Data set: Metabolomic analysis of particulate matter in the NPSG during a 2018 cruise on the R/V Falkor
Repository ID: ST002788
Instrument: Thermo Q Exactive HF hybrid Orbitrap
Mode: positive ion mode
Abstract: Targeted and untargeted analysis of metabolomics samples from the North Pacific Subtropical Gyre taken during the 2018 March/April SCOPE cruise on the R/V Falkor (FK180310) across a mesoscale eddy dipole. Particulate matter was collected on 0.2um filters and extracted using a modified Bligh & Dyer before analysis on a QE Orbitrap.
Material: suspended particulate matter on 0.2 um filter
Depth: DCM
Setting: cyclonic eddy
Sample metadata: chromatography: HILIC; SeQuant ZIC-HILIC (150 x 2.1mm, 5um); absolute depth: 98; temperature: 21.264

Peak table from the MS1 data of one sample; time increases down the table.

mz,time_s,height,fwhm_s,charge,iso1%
406.208,132,5.4e4,49,-,-
167.118,132,4.6e4,7,-,-
100.025,133,1.1e5,31,-,-
196.126,133,9.2e4,4,-,-
214.108,133,7.2e4,57,-,-
147.081,133,7.2e4,62,-,-
181.031,133,7.1e4,21,-,-
172.116,133,6.5e4,48,-,-
184.097,134,9.9e4,30,-,-
166.046,134,8.0e4,54,-,-
206.139,134,7.9e4,26,-,-
182.082,134,7.2e4,20,-,-
315.301,134,6.4e4,25,-,-
142.086,134,6.2e4,30,-,-
142.052,134,5.9e4,24,-,-
93.041,134,5.6e4,32,-,-
310.311,134,5.2e4,20,-,-
362.181,134,5.1e4,21,-,-
442.970,135,9.1e4,15,-,-
225.208,135,8.4e4,162,-,-
189.961,135,7.9e4,13,-,-
191.961,135,7.7e4,12,-,-
95.044,135,7.7e4,54,-,-
398.916,135,7.3e4,7,-,-
143.049,135,6.9e4,32,-,-
180.045,135,6.4e4,10,-,-
115.095,135,5.1e4,6,-,-
218.103,136,6.4e4,22,-,-
90.056,136,6.1e4,34,-,-
165.071,136,4.7e4,13,-,-
241.107,137,1.3e5,397,-,-
172.097,137,1.1e5,345,-,-
444.970,137,9.3e4,14,-,-
313.045,137,5.4e4,23,-,-
169.069,137,4.7e4,12,-,-
182.118,138,2.6e5,32,-,-
282.170,138,1.3e5,30,-,-
400.916,138,7.3e4,10,-,-
89.108,138,6.5e4,47,-,-
118.123,138,5.5e4,24,-,-
94.546,139,7.3e4,30,-,-
220.155,140,5.2e4,10,-,-
385.184,140,4.5e4,8,-,-
200.128,141,1.3e5,65,-,-
120.973,141,7.3e4,29,-,-
379.217,141,4.7e4,6,-,-
135.097,142,7.5e4,15,-,-
365.238,142,4.8e4,6,-,-
222.149,143,6.5e4,54,-,-
88.040,143,5.9e4,38,-,-
137.107,144,4.5e4,8,-,-
284.149,144,4.5e4,11,-,-
205.123,144,4.4e4,11,-,-
212.136,144,4.0e4,4,-,-
358.222,145,5.1e4,12,-,-
109.076,148,2.7e5,4,-,-
140.082,148,2.0e5,4,-,-
103.087,148,1.7e5,5,-,-
113.071,148,1.6e5,6,-,-
85.077,148,9.8e4,32,-,-
117.103,148,6.9e4,6,-,-
157.170,148,5.3e4,18,-,-
84.056,148,4.8e4,10,-,-
494.297,149,5.9e4,17,-,-
466.265,149,5.5e4,23,-,-
107.050,149,5.3e4,8,-,-
82.066,149,5.2e4,15,-,-
85.029,149,4.5e4,8,-,-
256.155,149,4.1e4,7,-,-
314.185,150,6.0e4,22,-,-
221.154,150,5.9e4,43,-,-
140.079,150,5.8e4,19,-,-
452.250,150,5.6e4,11,-,-
374.254,150,5.1e4,14,-,-
71.050,151,5.6e4,37,-,-
83.086,151,5.2e4,13,-,-
97.102,151,4.8e4,8,-,-
232.191,152,5.4e4,16,-,-
385.222,152,5.3e4,8,-,-
306.228,152,5.1e4,6,-,-
97.040,153,1.3e5,24,-,-
432.260,153,6.7e4,133,-,-
90.092,153,6.4e4,63,-,-
310.311,153,4.5e4,7,-,-
323.187,153,4.4e4,8,-,-
365.237,154,5.3e4,11,-,-
147.984,154,4.9e4,19,-,-
218.103,154,4.3e4,6,-,-
385.184,155,6.4e4,27,-,-
492.281,155,4.3e4,6,-,-
96.045,156,8.2e4,41,-,-
284.150,156,4.6e4,9,-,-
101.072,156,4.3e4,6,-,-
278.212,156,4.1e4,7,-,-
476.286,158,5.4e4,11,-,-
118.123,158,5.4e4,6,-,-
295.153,159,5.0e4,7,-,-
107.050,159,4.6e4,7,-,-
212.136,160,4.8e4,15,-,-
234.077,161,1.6e5,105,-,-
131.076,161,1.0e5,19,-,-
462.270,161,6.5e4,17,-,-
309.169,161,5.6e4,7,-,-
236.150,161,4.7e4,10,-,-
175.039,162,1.1e5,18,-,-
142.086,162,5.2e4,16,-,-
143.049,163,5.9e4,18,-,-
64.017,163,5.2e4,15,-,-
288.144,163,5.1e4,10,-,-
122.105,164,5.8e4,6,-,-
124.112,165,7.1e4,43,-,-
365.238,165,5.8e4,6,-,-
90.056,165,5.8e4,7,-,-
220.118,165,5.6e4,11,-,-
310.311,165,5.5e4,21,-,-
83.086,165,5.4e4,11,-,-
157.123,165,5.1e4,15,-,-
478.302,165,5.0e4,22,-,-
494.297,165,5.0e4,9,-,-
148.097,165,4.9e4,7,-,-
284.197,165,4.9e4,10,-,-
102.034,165,4.7e4,8,-,-
185.154,166,7.6e4,485,-,-
359.207,166,5.9e4,18,-,-
97.102,166,5.7e4,20,-,-
232.191,166,5.5e4,12,-,-
313.045,166,4.8e4,9,-,-
383.205,166,4.6e4,6,-,-
101.072,166,4.5e4,6,-,-
351.221,166,4.4e4,7,-,-
137.133,170,6.1e4,36,-,-
321.211,170,6.1e4,43,-,-
244.191,171,5.8e4,40,-,-
149.060,171,5.7e4,44,-,-
193.086,172,5.6e4,19,-,-
110.105,172,5.4e4,34,-,-
94.546,172,5.3e4,11,-,-
142.123,173,1.0e5,49,-,-
247.167,173,6.8e4,16,-,-
161.133,173,6.0e4,37,-,-
385.222,173,6.0e4,22,-,-
131.071,174,1.5e5,472,-,-
454.266,174,7.2e4,71,-,-
355.174,174,6.1e4,32,-,-
339.180,174,6.1e4,34,-,-
394.208,174,5.8e4,28,-,-
369.228,174,5.6e4,17,-,-
379.217,174,5.3e4,10,-,-
343.212,174,5.3e4,12,-,-
452.250,174,5.0e4,10,-,-
359.169,174,5.0e4,28,-,-
107.050,174,4.8e4,7,-,-
128.071,174,1.1e5,152,-,-
265.143,174,6.4e4,33,-,-
220.155,174,6.0e4,6,-,-
243.159,175,6.2e4,54,-,-
235.133,175,5.5e4,41,-,-
323.188,175,4.9e4,8,-,-
149.133,176,8.3e4,488,-,-
410.276,176,6.3e4,41,-,-
149.014,178,1.2e5,23,-,-
122.105,178,7.3e4,5,-,-
151.012,178,6.1e4,12,-,-
351.221,178,4.9e4,9,-,-
113.071,179,2.5e5,5,-,-
110.072,179,1.9e5,145,-,-
411.990,179,1.5e5,26,-,-
152.082,179,1.3e5,13,-,-
139.087,179,1.1e5,87,-,-
250.942,179,8.8e4,5,-,-
253.107,179,6.8e4,25,-,-
369.189,179,6.6e4,42,-,-
466.266,179,6.3e4,37,-,-
268.155,179,6.1e4,19,-,-
192.888,180,2.3e5,15,-,-
251.128,180,1.1e5,304,-,-
458.883,180,1.0e5,17,-,-
130.967,180,1.0e5,20,-,-
415.777,180,9.0e4,11,-,-
154.123,180,8.8e4,469,-,-
533.800,180,8.0e4,9,-,-
357.968,180,7.3e4,25,-,-
464.286,180,6.9e4,59,-,-
362.254,180,6.8e4,61,-,-
226.144,180,6.5e4,50,-,-
230.175,180,5.9e4,19,-,-
374.254,180,5.9e4,33,-,-
214.108,180,5.4e4,10,-,-
547.816,180,5.2e4,9,-,-
121.967,181,2.5e5,20,-,-
145.979,181,1.2e5,23,-,-
456.885,181,1.0e5,18,-,-
123.965,181,1.0e5,21,-,-
398.994,181,1.0e5,27,-,-
173.117,181,7.2e4,293,-,-
446.866,181,6.8e4,11,-,-
365.237,181,6.7e4,29,-,-
232.191,181,6.7e4,15,-,-
420.223,181,6.4e4,34,-,-
172.116,181,5.8e4,34,-,-
